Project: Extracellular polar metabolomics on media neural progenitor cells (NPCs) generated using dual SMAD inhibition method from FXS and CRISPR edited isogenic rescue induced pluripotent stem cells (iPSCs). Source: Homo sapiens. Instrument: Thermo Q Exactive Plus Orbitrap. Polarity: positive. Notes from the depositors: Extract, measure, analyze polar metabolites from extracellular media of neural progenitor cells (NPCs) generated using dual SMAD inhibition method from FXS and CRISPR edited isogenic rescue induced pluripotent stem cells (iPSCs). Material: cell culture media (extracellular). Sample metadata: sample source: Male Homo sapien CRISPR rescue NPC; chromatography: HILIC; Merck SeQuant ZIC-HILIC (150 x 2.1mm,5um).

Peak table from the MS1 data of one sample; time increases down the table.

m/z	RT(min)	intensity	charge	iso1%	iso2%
225.123	6.34	8.8e4	-	-	-
125.038	6.34	8.7e4	-	-	-
124.039	6.34	7.3e4	-	-	-
106.099	6.34	6.5e4	-	-	-
227.139	6.34	6.2e4	-	-	-
160.181	6.34	6.0e4	-	-	-
198.123	6.37	2.6e5	-	-	-
127.050	6.37	2.0e5	-	-	-
121.032	6.37	1.7e5	-	-	-
206.128	6.37	1.2e5	-	-	-
190.012	6.37	1.1e5	-	-	-
114.128	6.37	1.0e5	-	-	-
169.133	6.37	9.9e4	-	-	-
220.040	6.37	8.2e4	-	-	-
333.168	6.37	7.9e4	-	-	-
161.071	6.37	7.6e4	-	-	-
221.074	6.37	7.6e4	-	-	-
252.134	6.37	5.4e4	-	-	-
190.144	6.39	3.3e5	-	-	-
169.097	6.39	3.1e5	-	-	-
118.073	6.39	1.7e5	-	-	-
388.253	6.39	1.3e5	-	-	-
277.199	6.39	1.3e5	-	-	-
246.181	6.39	1.1e5	-	-	-
127.058	6.39	1.0e5	-	-	-
116.118	6.39	8.9e4	-	-	-
82.066	6.39	7.5e4	-	-	-
161.092	6.39	6.9e4	-	-	-
172.116	6.41	3.5e5	-	-	-
155.118	6.41	3.4e5	-	-	-
119.084	6.41	3.3e5	-	-	-
80.050	6.41	3.3e5	-	-	-
99.092	6.41	2.8e5	-	-	-
198.079	6.41	2.7e5	-	-	-
196.064	6.41	2.3e5	-	-	-
316.189	6.41	1.5e5	-	-	-
134.117	6.41	1.3e5	-	-	-
173.092	6.41	1.2e5	-	-	-
212.084	6.41	1.2e5	-	-	-
354.078	6.41	1.1e5	-	-	-
260.112	6.41	1.0e5	-	-	-
356.184	6.41	1.0e5	-	-	-
174.102	6.41	7.3e4	-	-	-
222.116	6.44	1.9e5	-	-	-
238.086	6.44	1.8e5	-	-	-
193.133	6.44	1.4e5	-	-	-
112.100	6.44	1.2e5	-	-	-
374.213	6.44	1.2e5	-	-	-
221.092	6.44	9.6e4	-	-	-
170.096	6.44	8.0e4	-	-	-
119.084	6.46	2.8e5	-	-	-
130.106	6.46	2.3e5	-	-	-
278.123	6.46	2.2e5	-	-	-
314.138	6.46	2.1e5	-	-	-
212.105	6.46	1.3e5	-	-	-
142.122	6.46	8.9e4	-	-	-
301.110	6.46	8.2e4	-	-	-
356.217	6.46	8.1e4	-	-	-
116.126	6.46	7.6e4	-	-	-
202.155	6.46	7.5e4	-	-	-
181.133	6.46	5.4e4	-	-	-
201.123	6.48	3.3e5	-	-	-
223.165	6.48	1.9e5	-	-	-
298.161	6.48	1.7e5	-	-	-
73.078	6.48	1.4e5	-	-	-
118.098	6.48	1.4e5	-	-	-
336.120	6.48	1.1e5	-	-	-
365.206	6.48	7.8e4	-	-	-
320.143	6.48	7.5e4	-	-	-
172.144	6.48	7.3e4	-	-	-
158.129	6.51	4.2e5	-	-	-
223.074	6.51	2.2e5	-	-	-
214.099	6.51	1.8e5	-	-	-
143.118	6.51	1.5e5	-	-	-
135.092	6.51	1.5e5	-	-	-
118.095	6.51	1.3e5	-	-	-
247.106	6.51	1.3e5	-	-	-
222.108	6.51	1.2e5	-	-	-
200.058	6.51	1.1e5	-	-	-
130.097	6.51	1.1e5	-	-	-
200.139	6.51	1.0e5	-	-	-
118.128	6.51	9.6e4	-	-	-
196.097	6.51	8.9e4	-	-	-
178.072	6.51	8.3e4	-	-	-
278.247	6.51	7.7e4	-	-	-
224.139	6.51	7.6e4	-	-	-
128.082	6.51	7.3e4	-	-	-
158.165	6.51	6.8e4	-	-	-
128.107	6.51	5.6e4	-	-	-
89.108	6.53	3.2e5	-	-	-
226.107	6.53	2.7e5	-	-	-
150.077	6.53	2.6e5	-	-	-
232.040	6.53	1.7e5	-	-	-
185.128	6.53	1.5e5	-	-	-
241.154	6.53	1.3e5	-	-	-
212.084	6.53	1.1e5	-	-	-
112.039	6.53	1.0e5	-	-	-
196.144	6.53	5.8e4	-	-	-
247.166	6.56	4.7e5	-	-	-
360.077	6.56	1.8e5	-	-	-
